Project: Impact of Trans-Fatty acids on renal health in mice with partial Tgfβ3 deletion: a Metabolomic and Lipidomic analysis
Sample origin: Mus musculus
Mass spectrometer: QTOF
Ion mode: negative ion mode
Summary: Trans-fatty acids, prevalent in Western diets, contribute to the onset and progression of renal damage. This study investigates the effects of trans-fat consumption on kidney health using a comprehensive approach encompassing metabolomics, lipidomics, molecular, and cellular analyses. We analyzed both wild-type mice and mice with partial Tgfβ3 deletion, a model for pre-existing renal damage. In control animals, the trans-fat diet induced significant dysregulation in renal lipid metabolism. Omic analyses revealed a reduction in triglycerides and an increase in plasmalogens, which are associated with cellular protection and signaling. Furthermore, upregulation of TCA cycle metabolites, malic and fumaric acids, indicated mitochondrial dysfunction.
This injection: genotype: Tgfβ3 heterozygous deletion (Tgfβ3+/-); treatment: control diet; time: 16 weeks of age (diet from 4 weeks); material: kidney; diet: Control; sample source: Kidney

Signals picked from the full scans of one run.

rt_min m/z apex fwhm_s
17.98 806.986 9.6e2 112
17.98 978.592 8.9e2 17
18.00 876.623 3.3e3 17
18.00 243.890 9.4e2 10
18.00 828.692 9.3e2 10
18.01 792.610 1.9e3 46
18.01 842.671 1.3e3 15
18.01 110.981 1.0e3 16
18.01 969.638 9.7e2 25
18.01 942.686 9.2e2 8
18.03 1035.620 2.0e3 24
18.03 1070.701 1.8e3 16
18.03 821.629 1.6e3 24
18.03 754.575 1.2e3 28
18.05 863.685 1.9e3 27
18.05 962.609 1.4e3 29
18.05 846.629 1.0e3 25
18.05 1029.602 9.5e2 14
18.06 1086.726 1.5e3 12
18.06 884.632 1.3e3 41
18.06 823.627 9.4e2 20
18.06 1103.607 9.3e2 22
18.08 976.585 1.9e3 23
18.08 772.583 1.4e3 18
18.08 128.933 9.3e2 11
18.08 878.596 8.8e2 34
18.10 961.616 1.2e3 26
18.10 755.077 1.2e3 202
18.11 822.622 1.0e3 18
18.13 968.636 2.2e3 30
18.13 771.638 2.0e3 23
18.13 252.997 8.8e2 43
18.15 176.950 1.3e3 24
18.15 968.101 1.2e3 113
18.15 840.568 9.2e2 25
18.16 901.652 2.0e3 25
18.18 780.584 1.9e3 54
18.18 846.559 1.1e3 42
18.20 1040.124 1.7e3 98
18.20 861.677 1.2e3 84
18.20 1054.147 9.7e2 106
18.20 1027.127 9.1e2 35
18.20 150.009 9.0e2 10
18.21 1050.150 3.2e3 173
18.21 826.677 1.5e3 13
18.23 872.682 2.8e3 12
18.25 1044.119 9.7e2 102
18.25 117.931 9.7e2 62
18.25 213.015 9.3e2 12
18.26 766.401 1.0e3 14
18.26 827.681 9.0e2 8
18.30 776.428 1.5e3 15
18.30 110.982 1.2e3 13
18.31 767.491 1.0e3 6
18.33 352.863 1.1e3 6
18.35 817.419 1.3e3 14
18.35 1022.180 9.2e2 110
18.35 1025.586 9.1e2 53
18.36 974.620 2.8e3 18
18.36 243.890 9.7e2 9
18.38 829.096 1.0e3 146
18.38 122.931 9.4e2 42
18.38 782.515 9.2e2 14
18.40 826.444 3.0e3 16
18.40 818.415 2.0e3 15
18.41 807.520 2.2e3 13
18.41 836.473 1.9e3 14
18.41 698.630 1.3e3 15
18.41 812.465 9.7e2 11
18.41 833.513 9.0e2 38
18.43 734.591 1.9e3 10
18.43 620.599 1.6e3 9
18.43 751.541 1.3e3 13
18.43 262.859 9.7e2 29
18.45 755.492 3.7e3 12
18.45 656.575 3.4e3 11
18.45 683.595 3.1e3 11
18.45 748.540 2.1e3 10
18.45 806.983 9.0e2 20
18.46 745.466 1.1e3 13
18.48 728.640 1.0e3 22
18.51 294.993 3.1e3 288
18.53 836.541 1.7e3 8
18.53 1043.120 1.3e3 118
18.53 294.182 1.2e3 118
18.55 1026.128 1.3e3 110
18.55 221.024 9.5e2 19
18.56 1028.124 1.1e3 112
18.56 294.954 8.8e2 24
18.58 1042.120 1.8e3 113
18.58 607.039 1.3e3 175
18.58 181.926 1.0e3 48
18.58 460.001 9.8e2 191
18.58 608.037 9.4e2 94
18.60 330.951 9.2e2 12
18.60 173.871 9.1e2 29
18.61 255.010 1.3e3 195
18.63 110.978 1.4e3 22
18.63 836.566 1.4e3 91
18.63 835.677 1.1e3 27
18.65 902.650 9.7e2 19
18.65 523.988 8.8e2 16
18.66 810.682 1.5e3 11
18.66 243.889 8.9e2 17
18.68 924.673 2.1e3 13
18.68 160.976 1.0e3 14
18.70 774.555 2.8e3 12
18.70 760.607 2.6e3 11
18.70 684.592 2.3e3 11
18.70 646.614 1.8e3 11
18.70 777.557 1.2e3 11
18.70 771.482 1.1e3 8
18.70 250.144 9.3e2 12
18.70 874.673 9.0e2 37
18.71 989.624 9.4e2 37
18.73 848.658 1.3e3 101
18.73 1052.689 1.3e3 25
18.73 995.654 1.0e3 58
18.73 812.473 9.9e2 15
18.73 757.517 9.3e2 16
18.75 792.415 1.7e3 13
18.75 794.414 1.2e3 12
18.75 110.982 1.2e3 13
18.76 802.445 2.2e3 11
18.76 1003.603 1.9e3 62
18.76 252.996 8.8e2 11
18.78 893.644 1.5e3 19
18.80 797.653 1.8e3 54
18.80 958.623 1.5e3 22
18.80 988.624 1.4e3 66
18.80 1111.175 1.3e3 140
18.80 297.244 9.2e2 12
18.81 1002.598 1.7e3 57
18.83 987.631 1.1e3 60
18.83 1129.622 9.9e2 55
18.85 1061.635 1.8e3 63
18.85 93.035 1.2e3 22
18.86 669.622 9.6e2 6
18.86 959.629 9.0e2 19
18.88 994.652 2.4e3 60
18.88 967.101 1.1e3 154
18.88 534.019 9.3e2 108
18.90 129.937 8.8e2 28
18.91 668.619 1.7e3 14
18.91 1004.607 9.2e2 40
18.91 1098.190 9.1e2 130
18.93 310.964 1.4e3 143
18.93 1110.175 1.3e3 136
18.98 1112.172 1.2e3 175
19.00 760.607 3.8e3 12
19.00 773.477 1.5e3 12
19.00 772.483 1.2e3 9
19.01 847.678 3.7e3 50
19.01 913.662 2.6e3 46
19.01 945.686 1.0e3 41
19.03 646.614 3.3e3 11
19.03 762.587 1.3e3 9
19.05 771.482 1.8e3 11
19.05 859.523 1.1e3 9
19.08 1096.196 1.1e3 150
19.08 522.964 9.0e2 13
19.11 744.047 1.0e3 195
19.13 914.665 1.5e3 41
19.13 769.506 1.4e3 18
19.15 779.544 2.2e3 13
19.15 981.649 1.2e3 44
19.16 1116.140 1.8e3 174
19.16 697.610 1.1e3 13
19.16 921.653 8.8e2 8
19.18 670.591 1.1e3 9
19.18 478.975 8.9e2 35
19.20 1088.159 9.5e2 50
19.21 329.029 1.2e3 242
19.21 765.624 1.2e3 22
19.21 262.858 1.0e3 9
19.21 93.035 9.2e2 24
19.23 682.621 1.5e3 8
19.23 339.988 1.4e3 242
19.23 738.662 9.8e2 19
19.26 920.649 1.1e3 24
19.26 180.917 1.1e3 55
19.30 1115.144 1.4e3 176
19.31 110.978 1.6e3 28
19.33 1118.137 1.0e3 168
19.35 328.956 2.5e3 239
19.35 1097.197 1.0e3 145
19.36 338.985 3.7e3 291
19.36 254.936 2.7e3 230
19.36 596.008 1.3e3 283
19.38 370.003 1.7e3 236
19.38 521.991 1.5e3 165
19.38 533.021 1.2e3 266
19.38 413.001 9.8e2 18
19.40 299.935 2.3e3 233
19.40 447.975 1.9e3 250
19.40 296.991 9.1e2 17
19.41 1100.146 1.3e3 163
19.43 68.996 1.2e3 18
19.43 598.006 8.8e2 51
19.46 860.636 9.3e2 7
19.48 1114.145 1.6e3 167
19.48 1102.142 1.4e3 170
19.48 872.695 1.1e3 31
19.50 355.029 2.4e3 201
19.50 301.932 1.2e3 166
19.50 295.991 9.9e2 151
19.51 532.019 2.8e3 231
19.53 871.691 1.7e3 27
19.55 1126.168 2.0e3 175
19.55 459.002 1.6e3 203
19.55 1101.145 1.2e3 173
19.56 818.067 8.8e2 146
19.63 327.184 1.2e3 269
19.63 166.866 9.6e2 105
19.65 804.460 2.7e3 11
19.65 794.432 1.7e3 12
19.65 1127.168 1.4e3 176
19.65 746.045 9.4e2 37
19.66 849.662 1.5e3 43
19.66 1027.601 9.4e2 41
19.66 122.931 9.0e2 60
19.68 1124.169 2.3e3 154
19.68 814.489 1.3e3 10
19.71 1005.618 1.8e3 48
19.71 172.990 9.1e2 25
19.73 799.669 1.8e3 35
19.73 160.989 1.8e3 269
19.73 706.635 1.2e3 10
19.73 850.664 1.1e3 38
19.73 911.658 1.0e3 47
19.73 250.145 9.7e2 84
19.73 997.671 9.5e2 47
19.75 1117.139 1.4e3 177
19.75 608.037 9.3e2 17
19.76 1128.165 1.1e3 155
19.76 991.640 8.8e2 41
19.78 862.700 2.9e3 44
19.78 1004.614 2.0e3 40
19.78 800.673 9.9e2 39
19.78 362.943 9.6e2 77
19.80 773.495 1.7e3 11
19.80 1064.655 1.3e3 61
19.80 791.555 1.2e3 13
19.80 1006.623 9.1e2 45
19.80 522.965 9.0e2 21
19.80 804.973 8.9e2 6
19.80 876.685 8.8e2 77
19.81 776.572 3.3e3 11
19.81 648.630 3.2e3 11
19.81 762.621 2.9e3 10
19.81 996.667 2.5e3 52
19.81 780.576 2.0e3 11
19.81 861.539 1.3e3 8
19.83 836.574 9.9e2 21
19.83 764.606 9.6e2 6
19.83 1057.634 8.7e2 31
19.85 1063.651 2.0e3 44
19.85 1131.638 1.0e3 47
19.85 174.878 9.3e2 28
19.86 120.938 9.0e2 15
19.88 929.684 2.6e3 45
19.88 990.640 1.4e3 47
19.88 989.647 1.1e3 60
19.90 256.935 1.2e3 204
19.90 1072.602 9.1e2 38
20.00 1176.161 1.4e3 135
20.01 191.949 1.4e3 8
20.03 1184.192 1.0e3 151
20.05 474.979 8.8e2 42
20.10 180.915 9.0e2 9
20.13 670.029 1.1e3 213
20.13 231.932 9.0e2 18
20.16 145.894 9.4e2 10
20.18 697.653 1.5e3 10
20.20 1189.163 1.2e3 146
20.23 918.670 2.9e3 19
20.28 180.900 1.4e3 36
20.31 144.943 1.2e3 22
20.31 254.987 9.6e2 11
20.36 746.964 9.2e2 21
20.38 129.867 1.0e3 160
20.38 70.999 9.6e2 9
20.40 449.971 1.2e3 218
20.40 130.889 9.2e2 14
20.41 740.677 1.2e3 19
20.41 1186.188 1.1e3 171
20.43 708.652 1.4e3 17
20.46 1178.154 9.5e2 99
20.46 295.992 9.5e2 14
20.46 165.979 9.3e2 21
20.46 1187.188 8.8e2 22
20.48 306.918 9.0e2 15
20.50 340.985 8.9e2 62
20.51 1177.160 1.1e3 164
20.53 86.954 1.0e3 33
20.53 129.880 9.5e2 34
20.55 672.025 1.1e3 52
20.58 180.900 1.5e3 8
20.58 1175.164 1.3e3 168
20.58 180.915 1.1e3 19
20.61 1201.186 1.2e3 147
20.61 136.863 1.0e3 48
20.61 188.948 9.2e2 56
20.63 1174.166 1.5e3 140
20.63 202.941 8.8e2 14
20.65 165.938 9.8e2 65
20.66 1198.188 1.5e3 159
20.68 1192.157 8.8e2 103
20.70 1188.165 1.2e3 169
20.71 158.939 9.0e2 37
20.73 1162.177 9.4e2 41
20.75 151.898 1.1e3 9
20.76 1190.159 1.5e3 151
20.78 152.901 8.9e2 16
20.80 241.058 9.6e2 18
20.81 1200.187 1.5e3 159
20.81 784.703 1.0e3 7
20.81 398.884 9.4e2 63
20.83 143.937 1.0e3 24
20.85 1024.933 8.8e2 35
20.86 522.969 1.2e3 77
20.88 1191.159 1.1e3 153
20.88 291.885 8.8e2 22
20.90 235.942 3.8e3 11
20.90 105.014 1.1e3 90
20.90 270.977 1.0e3 30
20.91 180.906 1.4e3 10
20.91 139.891 9.1e2 42
20.93 722.667 1.5e3 20
20.93 422.971 1.0e3 89
20.95 166.924 1.0e3 31
20.95 1202.184 1.0e3 102
20.95 1262.186 9.4e2 124
20.98 576.862 9.0e2 13
21.00 439.887 9.8e2 27
21.00 372.901 9.0e2 57
21.01 116.986 1.2e3 57
21.01 129.867 1.0e3 18
21.01 306.916 9.6e2 26
21.01 117.935 9.3e2 32
21.03 376.951 8.9e2 12
21.05 180.914 1.1e3 25
21.06 241.058 8.9e2 22
21.08 330.896 9.1e2 66
21.10 204.981 2.6e3 86
21.11 295.990 1.0e3 42
21.11 95.953 8.8e2 10
21.11 340.983 8.8e2 15
21.13 203.941 9.9e2 15
21.15 1187.187 9.3e2 28
21.20 203.939 8.9e2 9
21.20 233.946 8.8e2 20
21.21 135.911 1.4e3 11
21.21 250.145 9.8e2 78
21.21 522.973 9.7e2 8
21.23 118.943 9.1e2 22
21.25 1248.185 1.0e3 119
21.25 137.900 9.2e2 20
21.26 129.938 1.1e3 72
21.26 1263.183 9.3e2 122
21.26 365.889 9.0e2 73
21.28 1260.206 9.4e2 39
21.28 170.871 8.9e2 4
21.30 1250.180 1.3e3 127
21.33 306.860 9.6e2 70
21.33 291.885 9.1e2 20
21.33 372.900 8.9e2 5
21.35 152.901 1.0e3 77
21.35 129.867 1.0e3 38
21.35 1249.183 9.6e2 94
21.35 157.931 9.0e2 52
21.36 209.927 1.1e3 142
21.36 1251.179 9.4e2 77
21.38 148.954 1.1e3 66
21.40 202.941 1.4e3 49
21.40 462.877 1.0e3 25
21.40 143.937 1.0e3 8
21.40 182.897 9.1e2 8
21.41 268.983 1.0e3 143
21.41 217.952 9.3e2 36
21.43 495.972 9.2e2 17
21.45 768.710 1.2e3 24
21.45 322.889 1.2e3 71
21.46 196.920 1.1e3 97
21.46 255.009 9.7e2 11
21.46 1022.932 9.0e2 59
21.50 236.949 1.0e3 19
21.51 576.862 9.6e2 16
21.53 170.871 9.5e2 15
21.55 303.912 1.1e3 8
21.56 129.941 1.1e3 21
21.58 322.890 1.1e3 21
21.58 388.874 9.9e2 34
21.60 522.968 1.4e3 53
21.60 180.914 1.4e3 32
21.61 1049.934 9.3e2 12
21.61 236.928 8.8e2 15
21.63 421.842 9.4e2 62
21.65 160.976 1.9e3 22
21.65 362.943 1.2e3 115
